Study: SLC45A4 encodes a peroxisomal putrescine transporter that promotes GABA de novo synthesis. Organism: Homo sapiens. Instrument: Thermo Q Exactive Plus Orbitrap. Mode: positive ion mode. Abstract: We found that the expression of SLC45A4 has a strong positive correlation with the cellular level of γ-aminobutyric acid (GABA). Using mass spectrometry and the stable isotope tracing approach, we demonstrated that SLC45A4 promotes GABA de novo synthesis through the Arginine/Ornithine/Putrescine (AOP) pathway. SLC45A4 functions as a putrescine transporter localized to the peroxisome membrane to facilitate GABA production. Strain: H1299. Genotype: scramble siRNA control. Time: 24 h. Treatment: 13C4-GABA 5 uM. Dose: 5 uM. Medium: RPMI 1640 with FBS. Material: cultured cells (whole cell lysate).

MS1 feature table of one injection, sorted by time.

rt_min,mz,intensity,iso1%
6.55,509.993,1.8e5,-
6.55,932.441,1.8e5,-
6.55,625.983,1.3e5,-
6.56,646.983,2.5e5,45
6.56,271.980,1.7e5,-
6.56,692.496,1.6e5,-
6.56,600.017,1.6e5,-
6.56,669.959,1.2e5,-
6.56,807.490,2.7e5,-
6.56,897.002,1.8e5,-
6.56,694.986,1.7e5,-
6.56,576.959,1.6e5,-
6.56,244.954,1.6e5,-
6.56,797.959,1.5e5,-
6.56,610.494,1.5e5,-
6.56,984.921,1.5e5,-
6.56,132.003,1.4e5,-
6.56,79.022,1.3e5,-
6.56,727.936,1.3e5,-
6.57,271.972,1.8e5,-
6.57,941.974,1.7e5,-
6.57,322.970,1.5e5,-
6.57,302.144,1.3e5,-
6.57,187.157,1.2e5,-
6.57,599.993,1.0e5,-
6.57,256.987,3.1e5,-
6.57,173.983,2.9e5,-
6.57,766.488,2.3e5,-
6.57,666.945,2.1e5,-
6.57,961.464,1.9e5,-
6.57,676.005,1.7e5,-
6.57,478.979,1.5e5,-
6.57,982.973,1.4e5,-
6.57,769.985,1.3e5,-
6.58,436.011,3.0e5,-
6.58,748.003,3.0e5,-
6.58,354.008,2.9e5,-
6.58,498.970,2.6e5,-
6.58,523.979,2.4e5,-
6.58,123.003,2.4e5,-
6.58,717.005,2.3e5,-
6.58,556.992,1.7e5,-
6.58,756.957,1.7e5,-
6.58,573.463,1.2e5,-
6.58,540.972,3.1e5,-
6.58,888.991,3.0e5,-
6.58,490.959,2.8e5,-
6.58,580.972,2.7e5,-
6.58,404.973,1.7e5,-
6.58,728.986,1.6e5,-
6.59,651.496,1.7e5,-
6.59,270.955,1.4e5,-
6.59,918.515,1.3e5,-
6.59,179.064,1.1e5,-
6.59,934.964,2.2e5,-
6.59,836.511,1.6e5,-
6.59,889.492,1.3e5,-
6.60,721.016,3.0e5,-
6.60,725.487,2.9e5,-
6.60,993.006,2.4e5,-
6.60,687.984,2.4e5,-
6.60,745.611,1.9e5,-
6.60,616.977,1.6e5,-
6.60,856.000,3.1e5,-
6.60,556.510,3.0e5,-
6.60,929.992,3.0e5,-
6.60,754.508,2.7e5,-
6.60,837.001,2.6e5,-
6.60,795.509,2.0e5,-
6.60,686.433,1.6e5,-
6.60,78.032,1.2e5,-
6.61,859.971,2.9e5,-
6.61,918.012,2.3e5,52
6.61,268.855,2.3e5,-
6.61,672.505,1.6e5,-
6.61,959.013,1.4e5,-
6.61,966.522,2.8e5,-
6.61,657.017,2.7e5,-
6.61,877.011,2.5e5,-
6.61,713.506,2.4e5,-
6.61,75.071,1.4e5,-
6.61,932.441,1.3e5,-
6.61,76.480,9.6e4,-
6.62,970.992,2.4e5,-
6.62,885.021,2.2e5,-
6.62,990.985,2.2e5,-
6.62,494.014,1.9e5,-
6.62,688.484,1.1e5,-
6.63,900.972,2.3e5,-
6.63,269.138,2.3e5,-
6.63,573.463,1.8e5,-
6.63,674.955,1.7e5,-
6.63,635.002,1.3e5,-
6.63,543.979,1.1e5,-
6.63,961.462,2.4e5,-
6.63,645.934,1.6e5,-
6.63,473.999,1.1e5,-
6.63,277.089,1.1e5,-
6.64,338.990,1.9e5,-
6.64,105.061,1.4e5,-
6.64,323.002,1.1e5,-
6.64,569.969,1.0e5,-
6.64,271.980,1.6e5,-
6.64,179.063,1.0e5,-
6.65,879.460,3.0e5,-
6.65,707.945,2.3e5,-
6.65,244.954,1.8e5,-
6.65,789.947,1.4e5,-
6.65,851.990,9.7e4,-
6.65,689.959,1.5e5,-
6.65,676.005,1.3e5,-
6.65,132.102,1.2e5,-
6.65,186.833,1.1e5,-
6.65,821.022,9.6e4,-
6.66,502.971,2.8e5,-
6.66,769.986,2.0e5,-
6.66,633.953,1.8e5,-
6.66,569.493,1.7e5,-
6.66,830.003,9.7e4,-
6.66,105.061,9.1e4,-
6.66,576.016,8.6e4,-
6.66,972.941,3.0e5,36
6.66,699.964,2.4e5,-
6.66,838.960,1.6e5,-
6.67,680.990,2.6e5,-
6.67,625.943,2.2e5,-
6.67,655.466,1.5e5,-
6.67,860.961,1.3e5,-
6.67,584.979,1.1e5,-
6.67,584.941,2.1e5,-
6.67,576.960,2.1e5,-
6.67,943.921,2.0e5,-
6.67,768.437,1.8e5,-
6.67,850.439,1.7e5,-
6.67,392.347,1.2e5,-
6.67,973.444,1.2e5,91
6.67,135.003,1.1e5,-
6.67,696.467,1.1e5,-
6.67,955.899,9.5e4,-
6.68,268.856,1.9e5,-
6.68,778.958,1.9e5,-
6.68,478.978,1.4e5,-
6.68,554.998,1.3e5,-
6.68,748.946,1.3e5,-
6.68,551.451,2.9e5,-
6.68,861.918,2.3e5,-
6.68,891.440,2.2e5,-
6.68,130.958,2.1e5,-
6.68,830.950,1.6e5,-
6.68,750.894,1.6e5,-
6.68,658.963,1.5e5,-
6.68,752.945,1.4e5,-
6.68,879.959,1.1e5,-
6.68,105.028,1.0e5,-
6.69,510.936,2.4e5,-
6.69,498.954,2.3e5,-
6.69,535.959,2.2e5,-
6.69,715.955,1.4e5,-
6.69,791.896,1.1e5,-
6.69,600.969,2.8e5,-
6.69,697.913,2.5e5,-
6.69,331.003,2.2e5,-
6.69,686.434,2.1e5,-
6.69,617.962,1.8e5,-
6.69,832.896,1.8e5,-
6.69,787.957,1.5e5,-
6.69,762.981,1.4e5,-
6.69,163.133,1.2e5,-
6.69,193.143,1.0e5,-
6.69,367.978,1.0e5,-
6.70,820.916,2.6e5,-
6.70,809.437,2.1e5,73
6.70,984.923,2.1e5,-
6.70,492.907,2.0e5,-
6.70,645.433,2.0e5,-
6.70,206.077,1.7e5,-
6.70,208.025,1.3e5,-
6.70,204.967,1.2e5,-
6.70,742.965,1.2e5,-
6.70,781.968,1.2e5,-
6.70,348.977,9.9e4,-
6.70,696.956,2.5e5,-
6.70,728.913,2.3e5,-
6.70,870.936,1.9e5,-
6.70,502.939,1.4e5,-
6.70,465.206,1.3e5,-
6.71,779.916,2.5e5,49
6.71,551.936,2.3e5,-
6.71,199.039,8.4e4,-
6.71,500.304,1.9e5,-
6.71,563.430,1.8e5,-
6.71,366.138,1.4e5,-
6.71,588.941,1.2e5,-
6.71,812.894,8.7e4,-
6.71,269.208,8.4e4,-
6.72,788.933,2.6e5,-
6.72,604.920,1.9e5,-
6.72,186.915,1.5e5,-
6.72,268.860,1.2e5,-
6.72,569.968,1.1e5,-
